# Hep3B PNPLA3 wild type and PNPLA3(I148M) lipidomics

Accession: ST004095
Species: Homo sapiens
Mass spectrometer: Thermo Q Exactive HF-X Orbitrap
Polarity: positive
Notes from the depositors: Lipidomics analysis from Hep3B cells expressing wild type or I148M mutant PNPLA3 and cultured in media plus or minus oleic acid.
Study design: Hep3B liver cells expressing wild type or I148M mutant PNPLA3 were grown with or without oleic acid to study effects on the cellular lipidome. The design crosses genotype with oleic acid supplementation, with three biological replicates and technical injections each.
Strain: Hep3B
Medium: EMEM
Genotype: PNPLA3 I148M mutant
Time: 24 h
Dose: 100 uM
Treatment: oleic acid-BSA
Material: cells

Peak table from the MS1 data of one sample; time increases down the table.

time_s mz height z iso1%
52 261.1307 5.0e6 1 12
52 226.9514 2.4e6 - -
52 305.1568 9.0e5 1 10
52 258.1100 8.2e5 - -
52 202.1801 5.7e5 - -
52 362.9260 5.3e5 - -
52 294.9387 5.3e5 - -
52 430.9135 4.8e5 - -
53 239.1488 1.9e6 1 13
53 256.1753 1.2e6 1 10
53 414.3364 9.9e5 1 28
53 245.0995 8.9e5 - -
54 275.1462 8.7e5 - -
54 213.1095 7.6e5 - -
54 231.1202 6.7e5 - -
54 201.1096 5.9e5 - -
56 215.1253 5.7e6 1 9
56 243.1202 4.9e5 - -
57 257.1357 2.9e6 1 11
57 233.0783 1.6e6 1 12
57 209.2011 9.2e5 1 13
57 271.1514 8.9e5 1 15
57 212.1491 8.2e5 - -
57 240.1803 6.6e5 - -
57 566.3082 5.1e5 1 27
58 398.3414 5.4e6 1 29
58 229.1409 1.5e6 1 12
58 331.2085 1.3e6 1 17
58 315.1775 1.2e6 1 14
58 284.1180 7.8e5 1 18
59 251.1851 2.6e6 1 13
59 277.1279 2.6e6 1 12
59 294.1544 1.8e6 1 11
59 225.1385 1.7e6 1 15
59 315.0837 6.8e5 - -
59 254.1361 6.2e5 - -
59 309.2267 5.1e5 - -
59 378.3336 5.0e5 - -
59 293.1955 4.7e5 - -
60 322.1857 3.4e6 1 15
60 207.1590 1.0e6 1 10
60 224.1855 7.3e5 - -
60 228.1381 5.9e5 - -
60 232.1905 5.9e5 - -
60 310.2220 5.2e5 - -
60 429.1903 4.7e5 1 27
61 261.1095 5.2e6 1 15
62 259.1227 8.2e5 1 20
62 273.0906 5.9e5 1 20
62 306.2899 4.9e5 - -
64 228.1956 1.1e6 1 24
64 239.1276 5.9e5 - -
65 357.9557 1.1e6 1 19
65 317.1356 1.0e6 1 23
67 488.2639 4.9e6 1 28
67 474.2845 3.1e6 1 27
67 488.2996 2.7e6 1 26
67 338.2532 2.6e6 1 17
67 446.2532 1.2e6 - -
67 322.2584 1.1e6 1 17
67 318.1907 1.1e6 1 16
67 340.2113 1.0e6 1 17
67 321.2269 9.4e5 - -
67 277.2006 5.9e5 - -
67 246.6545 4.8e5 - -
68 299.1825 2.6e6 1 14
68 294.2272 1.4e6 - -
68 343.2087 1.1e6 1 17
68 473.2640 7.5e5 1 28
68 366.2846 7.2e5 1 23
68 277.1430 5.1e5 - -
69 281.1380 3.0e6 1 17
70 225.1959 2.1e6 1 23
70 514.3158 1.4e6 1 36
70 544.3628 1.1e6 1 35
70 315.1220 1.1e6 1 19
70 751.3084 4.9e5 1 52
71 353.0780 8.0e5 1 26
72 360.1800 2.7e6 1 22
72 332.1488 2.4e6 1 23
73 331.2488 1.7e6 1 20
73 230.1901 8.8e5 - -
74 343.2951 1.7e6 1 22
75 288.2893 2.1e6 1 18
75 240.2319 7.6e5 1 21
77 313.3209 6.2e6 1 22
78 272.2581 6.6e5 1 20
84 306.2636 4.6e6 1 18
84 250.1589 1.7e6 1 25
84 230.2478 8.6e5 1 16
84 289.2371 6.3e5 1 17
84 304.2996 5.2e6 1 21
86 388.2114 4.8e6 1 24
86 356.3631 5.2e5 1 23
88 381.1095 1.0e6 1 23
88 387.1910 7.9e5 1 24
89 360.1802 3.1e6 1 25
89 288.2531 2.4e6 1 19
89 343.1537 2.1e6 1 23
92 311.2091 5.4e5 1 18
93 264.1744 1.9e6 1 24
93 298.2738 1.0e6 1 19
93 280.2632 8.9e5 1 20
93 312.2294 7.4e5 1 21
94 291.2314 5.5e5 1 18
95 267.1717 4.8e6 1 13
95 298.3466 1.1e6 1 20
96 325.2201 5.2e5 1 10
98 371.3264 5.6e5 1 24
99 378.3209 5.7e5 1 24
100 279.1588 7.0e6 1 18
100 301.1408 5.3e6 1 17
100 324.2166 2.6e6 - -
100 342.1673 1.3e6 1 25
100 317.1147 1.2e6 1 19
100 579.2924 9.0e5 1 41
100 323.1962 5.8e5 - -
100 316.3207 5.3e5 - -
108 468.3891 8.3e5 1 30
109 556.4415 1.3e6 1 32
109 512.4155 1.3e6 1 31
110 688.5200 8.6e5 1 38
112 544.3395 8.1e5 1 34
113 494.3238 1.5e6 1 25
114 332.3309 1.8e6 1 26
114 425.2142 5.1e5 1 24
115 502.2925 5.7e5 1 27
115 520.3393 5.0e5 1 30
126 316.2844 9.5e5 1 17
126 482.3240 9.4e5 1 26
128 790.5880 5.8e5 1 47
128 326.3778 2.8e6 1 24
130 330.3364 7.8e5 1 24
131 746.5617 8.3e5 - -
134 339.2891 1.4e6 1 22
136 302.3051 1.5e6 1 17
147 688.5201 9.9e5 1 43
149 644.4939 1.6e6 1 33
149 438.3786 9.9e5 1 26
149 394.3524 6.1e5 - -
150 400.3417 3.0e6 1 26
150 482.4048 1.7e6 1 31
150 527.4345 7.1e5 - -
151 350.3261 7.9e5 1 23
151 311.2554 7.1e5 1 19
152 600.4677 1.9e6 1 34
154 556.4415 2.5e6 1 30
155 512.4154 2.9e6 1 32
155 518.3215 1.2e6 1 29
155 286.3101 5.1e5 1 21
157 454.2923 2.4e6 1 24
158 468.3890 2.8e6 1 26
160 424.3627 2.1e6 1 25
160 540.4467 1.5e6 - -
161 584.4728 1.4e6 1 42
161 628.4989 1.4e6 1 35
161 672.5249 1.1e6 - -
161 716.5512 8.2e5 1 45
161 407.3361 4.9e5 - -
162 274.2738 3.3e6 - -
162 469.3131 2.8e6 1 29
162 492.3889 9.1e5 1 27
162 525.8561 5.7e5 - -
162 532.9776 5.6e5 - -
162 650.4381 5.1e5 - -
162 408.3681 4.9e5 - -
163 380.3366 1.7e6 1 21
163 363.3100 1.1e6 1 20
163 246.2426 5.6e5 1 17
164 551.3806 6.7e6 1 30
164 648.4233 6.2e5 1 31
164 760.5779 6.1e5 1 58
164 567.3550 5.4e5 1 27
164 541.4501 4.8e5 - -
164 550.3744 4.8e5 - -
165 544.3368 9.5e5 1 38
165 275.2773 6.5e5 - -
166 336.3104 8.0e5 1 18
166 509.3340 7.9e5 1 23
166 319.2840 5.2e5 - -
167 486.3456 9.6e5 - -
167 346.3329 5.2e5 1 21
168 360.3621 1.4e6 1 26
169 480.3082 6.4e6 1 24
169 297.2402 5.2e5 - -
172 676.4543 6.5e5 1 40
173 420.3318 5.1e5 1 25
175 654.3316 1.3e6 1 35
175 637.3051 1.2e6 1 38
183 480.3447 1.2e6 1 31
188 335.2214 6.1e5 1 21
188 357.2034 5.9e5 1 28
189 482.3609 8.6e5 1 26
192 510.3555 2.8e6 1 27
192 408.2930 1.8e6 1 29
198 358.3678 1.0e6 1 27
208 554.1758 9.2e5 1 51
208 371.1011 6.1e5 1 29
221 716.5514 8.2e5 - -
224 672.5253 1.4e6 - -
227 650.4388 2.4e6 - -
228 628.4992 1.9e6 1 33
230 651.4423 9.1e5 - -
230 428.3727 6.9e5 1 27
232 584.4731 2.4e6 1 33
234 271.1515 4.9e5 - -
236 540.4468 2.9e6 1 34
238 677.4577 1.5e6 - -
240 496.4206 3.1e6 1 31
242 676.4545 3.5e6 - -
242 546.3526 3.4e6 1 30
243 379.2816 3.4e6 1 24
243 743.5603 9.9e5 1 46
243 504.3057 6.8e5 1 26
243 357.2996 5.4e5 1 27
243 339.2891 5.1e5 1 21
243 341.3051 5.0e5 1 19
243 634.4076 4.8e5 1 44
243 452.3942 2.0e6 1 27
243 738.6058 4.9e5 - -
244 550.3866 2.8e6 1 32
244 352.2455 6.1e5 - -
248 408.3681 1.5e6 1 23
248 391.3414 7.2e5 1 20
250 508.3399 6.2e5 1 31
253 364.3419 7.7e5 1 21
271 430.3639 1.5e6 1 27
271 228.1958 8.4e5 1 15
271 431.3843 7.7e5 1 28
271 226.1801 7.3e5 1 13
271 408.3083 7.1e5 1 30
283 508.3761 5.7e5 1 32
287 466.3290 5.0e5 1 21
295 628.1944 1.2e6 1 59
296 538.3865 9.6e5 1 27
296 510.3916 5.7e5 1 31
300 430.3638 9.2e5 1 24
300 228.1958 8.6e5 1 16
300 431.3842 5.7e5 1 24
300 244.1907 5.0e5 1 16
315 746.6728 2.2e6 1 57
316 429.2102 6.8e5 1 23
319 284.2946 1.2e6 1 18
329 723.6007 5.4e6 1 48
329 739.5733 1.5e6 1 50
329 352.2455 6.1e5 - -
329 288.9218 5.8e5 - -
330 704.6321 9.7e5 - -
332 684.6118 8.3e5 - -
333 746.6727 2.3e6 1 60
333 666.6009 1.1e6 - -
334 745.6564 5.3e6 - -
334 725.6872 7.9e5 - -
337 435.3213 5.3e6 1 28
339 422.3257 6.0e5 1 33
340 450.3573 1.8e6 - -
340 464.3732 1.1e6 1 32
340 438.3186 5.7e5 1 33
340 490.3887 5.3e5 - -
341 868.6454 5.4e5 2 71
343 465.3403 7.3e5 - -
343 438.3482 5.2e5 - -
345 391.3076 5.7e5 - -
347 819.5163 4.8e6 1 57
347 209.0807 3.5e6 1 13
347 279.1588 3.4e6 1 15
347 408.3105 6.5e5 1 40
347 787.5689 5.8e5 1 58
348 520.4359 1.2e6 1 40
349 464.3366 2.7e6 - -
349 451.3611 5.9e5 - -
356 393.2975 2.4e6 1 25
356 371.3154 6.8e5 1 28
360 578.4180 7.2e5 1 33
364 552.4024 7.9e5 1 31
369 473.3178 5.0e5 1 31
371 739.5738 9.8e5 1 55
372 745.6564 6.6e6 1 42
372 723.6008 6.4e6 1 49
372 665.5976 2.1e6 1 51
372 699.6034 1.4e6 1 52
372 747.6781 1.3e6 1 29
372 759.6720 6.2e5 1 36
372 605.4090 5.0e5 1 37
372 721.5845 4.8e5 1 49
373 683.6082 1.7e6 1 45
373 718.6458 1.2e6 1 51
373 679.6349 5.0e5 1 42
373 743.6407 4.9e5 - -
374 760.6915 5.3e5 1 61
375 926.6878 7.0e5 2 98
376 614.4836 2.4e6 - -
376 725.6875 1.7e6 1 47
376 704.6340 1.5e6 1 22
376 790.5886 7.3e5 - -
377 570.4573 2.5e6 1 33
377 367.3358 5.6e5 1 28
380 615.4870 8.2e5 - -
381 401.3411 5.0e5 1 30
383 955.7087 5.9e5 2 108
384 702.2139 1.7e6 1 65
384 483.4084 5.1e5 - -
384 643.1505 4.8e5 3 110
385 729.2243 5.2e5 - -
389 526.4312 2.4e6 1 32
389 482.4049 1.8e6 - -
389 702.5362 1.5e6 1 39
389 438.3787 9.0e5 - -
390 745.6564 7.5e6 1 39
390 658.5098 2.0e6 - -
390 739.5735 1.2e6 1 49
390 743.6405 5.3e5 - -
390 721.5845 5.0e5 1 52
392 700.6067 9.5e5 - -
392 662.4975 5.0e5 3 126
392 761.6986 4.7e5 - -
393 984.7288 5.3e5 2 118
394 703.6280 4.7e6 1 33
396 725.6874 1.7e6 1 45
397 312.3258 6.8e5 1 15
406 494.3603 1.1e6 1 26
411 701.1924 5.0e5 3 139
414 538.4234 5.2e5 1 30
415 482.3240 8.6e5 - -
415 859.6055 7.6e5 - -
416 463.3533 1.1e6 1 33
425 441.2974 4.6e6 1 32
425 419.3154 4.4e6 1 28
425 747.6780 1.4e6 1 29
425 464.3735 1.3e6 1 32
425 729.6502 1.3e6 1 52
425 457.2713 1.3e6 1 34
425 760.6946 7.7e5 - -
425 860.6087 5.0e5 1 31
426 478.3891 5.0e5 1 29
428 739.8865 4.8e5 3 96
428 665.5976 2.3e6 1 55
428 683.6082 2.3e6 1 53
428 699.6034 1.6e6 - -
428 352.2456 6.5e5 1 22
429 718.6459 1.6e6 1 49
436 492.4025 8.0e5 1 34
436 360.3234 6.5e5 1 27
437 338.3415 1.9e6 1 20
437 470.4203 8.6e5 1 30
444 297.2787 1.1e6 1 19
445 344.2946 2.3e6 1 25
447 776.2321 9.9e5 1 74
447 729.6502 9.8e5 1 47
447 803.2428 4.8e5 1 69
449 759.6722 7.1e5 1 40
450 745.6565 6.6e6 1 41
450 385.2735 4.8e6 1 29
450 867.5168 1.6e6 1 56
450 889.4987 1.0e6 1 50
450 747.6778 8.6e5 1 30
450 760.6919 5.9e5 1 54
455 606.4493 8.1e5 1 39
455 564.4023 5.3e5 1 37
456 673.5281 1.5e6 1 40
459 774.5641 9.1e5 1 50
463 810.5275 6.3e5 1 44
464 538.3869 4.9e5 1 32
465 860.5436 8.3e5 1 62
473 886.5591 5.9e5 1 58
474 836.5438 1.5e6 1 51
474 337.2735 5.9e5 1 27
489 661.5277 1.1e6 1 40
490 748.5466 6.7e5 1 47
497 882.5697 5.3e5 1 49
497 862.5590 4.8e5 1 53
498 886.5590 1.0e6 1 54
498 798.5639 8.3e5 1 48
498 385.2735 6.4e5 1 30
498 722.5331 6.2e5 1 44
502 812.5435 6.2e5 1 43
502 818.5900 5.9e5 1 49
503 776.5785 1.8e6 1 46
505 719.5700 1.2e6 1 48
505 774.5638 8.1e5 1 48
507 824.5794 5.6e5 1 51
509 687.5434 8.3e5 1 38
511 752.5221 1.9e6 1 47
513 850.2507 9.0e5 1 76
514 996.6465 5.4e5 1 62
515 448.3905 7.2e5 1 39
516 430.3790 1.4e6 1 29
517 469.3650 1.4e6 1 36
518 429.3724 2.0e6 - -
518 717.5539 1.9e6 1 45
518 679.5746 1.4e6 1 45
523 828.5535 5.6e5 1 51
526 566.4539 9.2e5 1 31
526 313.2735 6.5e5 1 19
527 812.5432 1.5e6 1 50
527 639.5819 1.2e6 1 48
527 498.4512 6.9e5 1 32
528 779.5410 4.6e6 - -
528 1022.6615 1.2e6 1 60
528 520.4333 7.8e5 1 27
